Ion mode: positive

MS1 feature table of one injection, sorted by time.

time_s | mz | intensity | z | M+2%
423 | 311.663 | 3.0e3 | - | -
423 | 552.330 | 1.4e4 | 2 | -
423 | 805.025 | 1.3e4 | 2 | -
423 | 535.356 | 1.3e4 | 1 | -
423 | 311.165 | 8.6e3 | - | -
423 | 808.025 | 7.7e3 | 1 | -
423 | 303.192 | 7.5e3 | 2 | -
423 | 283.175 | 6.7e3 | - | -
423 | 839.527 | 4.7e3 | 2 | -
423 | 272.656 | 4.1e3 | - | -
423 | 797.034 | 3.7e3 | 1 | -
423 | 585.830 | 3.6e3 | 2 | -
423 | 388.203 | 3.3e3 | - | -
423 | 289.647 | 3.3e3 | - | -
423 | 299.656 | 3.0e3 | - | -
424 | 530.377 | 1.2e4 | - | -
424 | 512.416 | 1.0e4 | 1 | -
424 | 554.332 | 9.4e3 | 2 | -
424 | 626.303 | 7.8e3 | 1 | 28
424 | 332.627 | 7.0e3 | 2 | -
424 | 283.661 | 6.5e3 | 2 | -
424 | 272.659 | 4.0e3 | - | -
424 | 331.623 | 2.9e3 | - | -
424 | 314.029 | 2.9e3 | - | -
424 | 571.302 | 2.8e3 | 2 | -
424 | 323.639 | 1.4e4 | 2 | -
424 | 646.276 | 1.4e4 | 1 | 21
424 | 592.347 | 9.2e3 | 1 | 25
424 | 315.649 | 6.1e3 | 1 | -
424 | 669.416 | 3.6e3 | - | -
424 | 517.371 | 3.4e3 | - | -
424 | 316.155 | 2.8e3 | - | -
424 | 331.628 | 2.8e3 | - | -
424 | 631.328 | 2.1e4 | 1 | -
424 | 625.314 | 1.3e4 | - | -
424 | 614.336 | 6.9e3 | 1 | -
424 | 442.390 | 4.6e3 | 1 | -
424 | 630.300 | 4.5e3 | - | -
424 | 632.946 | 3.3e3 | 2 | -
424 | 333.621 | 2.8e3 | - | -
425 | 600.402 | 6.3e3 | - | -
425 | 669.424 | 3.5e3 | 1 | -
425 | 661.451 | 3.3e3 | 2 | -
425 | 735.413 | 3.0e3 | 1 | -
425 | 468.389 | 9.0e3 | 1 | -
425 | 473.345 | 6.6e3 | - | -
425 | 376.319 | 5.7e3 | 1 | -
426 | 396.383 | 5.3e3 | 1 | -
426 | 475.280 | 4.7e3 | - | -
426 | 429.317 | 8.3e3 | 1 | -
426 | 407.337 | 4.2e3 | - | -
426 | 424.361 | 4.0e3 | - | -
427 | 214.917 | 9.0e3 | - | -
427 | 385.291 | 7.5e3 | 1 | -
427 | 363.310 | 3.9e3 | - | -
427 | 143.994 | 4.9e3 | - | -
427 | 156.040 | 2.7e3 | - | -
428 | 530.321 | 1.2e4 | 1 | -
428 | 273.646 | 7.4e3 | - | -
428 | 297.239 | 4.5e3 | 1 | -
428 | 372.273 | 3.5e3 | - | -
428 | 503.245 | 3.3e3 | - | -
428 | 367.322 | 5.4e3 | 1 | -
428 | 167.011 | 5.2e3 | - | -
428 | 490.330 | 5.0e3 | 1 | -
428 | 724.530 | 4.1e3 | - | -
428 | 112.978 | 3.9e3 | - | -
428 | 255.942 | 3.0e3 | - | -
429 | 229.142 | 4.0e3 | - | -
429 | 344.258 | 3.1e3 | - | -
429 | 286.681 | 2.9e3 | - | -
429 | 634.335 | 5.0e3 | 1 | -
429 | 550.624 | 4.6e3 | - | -
429 | 125.084 | 6.0e3 | - | -
429 | 372.270 | 4.3e3 | - | -
430 | 398.762 | 3.2e3 | - | -
430 | 488.358 | 1.9e4 | - | -
430 | 399.769 | 1.2e4 | 2 | -
430 | 362.243 | 2.7e3 | - | -
430 | 478.327 | 8.0e3 | 1 | -
430 | 225.911 | 7.5e3 | 1 | -
430 | 217.104 | 5.2e3 | - | -
430 | 413.269 | 5.0e3 | - | -
430 | 504.343 | 3.5e3 | - | -
431 | 472.361 | 3.1e3 | - | -
431 | 337.105 | 3.1e3 | - | -
432 | 706.524 | 4.0e3 | 1 | -
432 | 341.303 | 9.6e3 | 1 | -
432 | 564.262 | 6.2e3 | - | -
432 | 325.200 | 4.8e3 | 1 | 35
432 | 234.040 | 4.8e3 | - | -
432 | 665.469 | 4.7e3 | - | -
432 | 548.294 | 1.3e4 | 1 | -
432 | 282.635 | 8.7e3 | - | -
432 | 359.151 | 8.5e3 | 1 | -
432 | 267.210 | 3.0e3 | - | -
433 | 285.221 | 8.9e3 | 1 | -
433 | 766.568 | 3.2e3 | - | -
433 | 867.542 | 1.7e4 | - | -
433 | 727.563 | 1.2e4 | - | -
